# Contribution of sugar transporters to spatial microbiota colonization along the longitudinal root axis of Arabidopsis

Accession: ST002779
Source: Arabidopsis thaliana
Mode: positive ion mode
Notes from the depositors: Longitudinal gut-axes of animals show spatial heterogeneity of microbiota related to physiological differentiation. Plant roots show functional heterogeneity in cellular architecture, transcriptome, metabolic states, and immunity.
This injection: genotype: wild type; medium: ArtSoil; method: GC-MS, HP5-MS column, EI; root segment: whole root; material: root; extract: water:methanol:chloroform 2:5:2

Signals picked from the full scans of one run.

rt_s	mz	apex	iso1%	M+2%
314	159.082	4.1e3	-	-
314	80.042	6.3e3	-	-
314	229.071	1.9e4	13	-
314	103.055	1.1e4	-	-
314	140.030	1.0e4	-	-
314	143.011	5.5e3	-	-
315	120.062	8.9e3	-	-
315	118.047	8.7e3	-	-
315	100.016	7.9e3	-	-
315	90.034	6.8e3	-	-
315	143.013	5.0e3	-	-
316	76.025	2.5e4	-	-
316	60.026	1.8e4	-	-
316	119.074	1.7e4	-	-
316	72.037	1.6e4	-	-
316	125.031	1.2e4	-	-
316	156.048	1.1e4	-	-
316	63.006	1.1e4	-	-
316	61.012	1.1e4	-	-
316	216.063	9.2e3	-	-
316	104.051	8.4e3	-	-
316	105.027	5.4e3	-	-
316	117.050	4.3e3	-	-
316	91.034	4.0e3	-	-
316	83.023	3.5e3	-	-
316	81.014	2.2e4	-	-
316	110.020	2.2e4	12	-
316	157.056	1.6e4	6	-
316	177.103	1.6e4	16	6
316	123.035	1.2e4	-	-
316	96.007	9.4e3	-	-
316	131.052	8.2e3	-	-
316	126.023	5.9e3	-	-
316	87.050	4.8e3	-	-
316	70.020	4.7e3	-	-
316	120.079	4.6e3	-	-
316	102.033	4.2e3	-	-
316	124.046	3.3e3	-	-
316	100.008	4.8e3	-	-
316	86.041	2.3e4	-	-
